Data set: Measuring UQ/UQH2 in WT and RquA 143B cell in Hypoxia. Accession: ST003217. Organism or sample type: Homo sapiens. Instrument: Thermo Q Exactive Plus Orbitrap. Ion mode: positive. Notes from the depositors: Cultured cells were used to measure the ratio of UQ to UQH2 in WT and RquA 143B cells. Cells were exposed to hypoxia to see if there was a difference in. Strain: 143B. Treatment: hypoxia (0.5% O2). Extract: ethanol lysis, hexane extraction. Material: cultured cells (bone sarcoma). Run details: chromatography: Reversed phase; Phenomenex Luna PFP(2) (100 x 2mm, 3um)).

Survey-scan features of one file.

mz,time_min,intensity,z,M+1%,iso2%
813.696,4.82,8.4e4,-,-,-
683.607,4.82,3.5e4,-,-,-
623.618,4.82,9.5e4,-,-,-
661.632,4.82,6.3e4,1,35,-
606.632,4.82,4.3e4,-,-,-
643.641,4.82,4.3e4,-,-,-
822.734,4.82,4.0e4,1,68,-
640.642,4.82,1.4e5,1,48,74
998.287,4.82,1.0e5,1,78,-
660.622,4.83,1.3e5,-,-,-
823.634,4.83,4.2e4,-,-,-
658.663,4.83,6.0e4,-,-,-
605.607,4.83,4.6e4,-,-,-
607.526,4.83,3.5e4,-,-,-
605.616,4.85,4.3e4,-,-,-
686.632,4.85,3.5e4,1,57,-
834.703,4.85,1.8e5,-,-,-
864.687,4.85,9.9e4,-,-,-
606.550,4.86,4.7e4,-,-,-
639.660,4.86,8.3e4,-,-,-
660.655,4.87,6.7e4,-,-,-
842.645,4.87,5.0e4,-,-,-
918.687,4.87,4.5e4,-,-,-
840.743,4.88,1.7e5,1,65,-
605.532,4.88,1.6e5,1,49,-
813.715,4.88,1.5e5,-,-,-
690.542,4.88,1.3e5,-,-,-
893.687,4.88,4.3e4,-,-,-
847.646,4.88,4.2e4,-,-,-
831.556,4.88,4.1e4,-,-,-
876.673,4.88,3.5e4,-,-,-
825.657,4.88,1.4e5,-,-,-
817.647,4.88,1.1e5,-,-,-
803.664,4.88,1.0e5,-,-,-
866.667,4.88,8.7e4,1,52,-
839.633,4.88,7.7e4,-,-,-
757.553,4.88,7.0e4,-,-,-
640.593,4.88,6.5e4,1,60,-
730.549,4.88,4.7e4,-,-,-
714.524,4.88,3.8e4,-,-,-
858.579,4.88,3.8e4,-,-,-
828.679,4.88,8.8e4,1,54,-
801.652,4.88,8.6e4,-,-,-
760.469,4.88,4.9e4,-,-,-
890.674,4.88,4.8e4,-,-,-
894.686,4.88,4.7e4,-,-,-
902.649,4.88,4.6e4,-,-,-
741.550,4.88,4.4e4,-,-,-
868.682,4.88,3.8e4,-,-,-
705.593,4.88,1.3e5,-,-,-
844.678,4.88,1.2e5,-,-,-
799.647,4.88,1.1e5,-,-,-
646.533,4.88,7.4e4,-,-,-
896.711,4.88,6.8e4,1,85,-
681.417,4.88,6.2e4,1,43,54
691.544,4.88,6.0e4,-,-,-
920.705,4.88,5.5e4,-,-,-
738.518,4.88,5.0e4,-,-,-
662.650,4.88,3.7e4,-,-,-
818.591,4.88,1.0e5,1,52,-
620.523,4.88,8.6e4,-,-,-
750.640,4.88,8.3e4,1,14,-
716.557,4.88,7.2e4,-,-,-
647.237,4.88,6.3e4,1,48,-
854.709,4.88,4.9e4,-,-,-
709.387,4.88,4.7e4,1,52,-
722.605,4.88,4.1e4,-,-,-
870.695,4.89,1.7e5,1,61,-
728.519,4.89,1.3e5,-,-,-
864.671,4.89,1.2e5,-,-,-
791.635,4.89,1.1e5,-,-,-
832.588,4.89,8.3e4,-,-,-
865.654,4.89,6.2e4,-,-,-
868.693,4.89,4.4e4,-,-,-
833.572,4.89,4.4e4,-,-,-
800.648,4.89,1.8e5,-,-,-
834.598,4.89,1.6e5,-,-,-
838.626,4.89,1.5e5,-,-,-
722.513,4.89,6.4e4,-,-,-
741.538,4.89,4.4e4,-,-,-
893.681,4.89,4.3e4,-,-,-
878.695,4.89,5.2e4,-,-,-
823.634,4.89,1.7e5,-,-,-
693.560,4.89,5.9e4,-,-,-
889.692,4.89,4.6e4,-,-,-
659.617,4.89,3.5e4,-,-,-
837.607,4.90,1.8e5,-,-,-
795.590,4.90,1.5e5,-,-,-
742.569,4.90,1.1e5,1,75,-
730.559,4.90,5.3e4,-,-,-
646.633,4.90,3.9e4,-,-,-
872.713,4.90,3.7e4,-,-,-
740.547,4.90,7.8e4,-,-,-
658.628,4.90,6.3e4,-,-,-
946.721,4.90,3.8e4,-,-,-
617.628,4.90,6.8e4,-,-,-
891.703,4.90,6.3e4,-,-,-
642.666,4.90,5.9e4,-,-,-
846.646,4.90,5.6e4,-,-,-
878.709,4.90,4.8e4,-,-,-
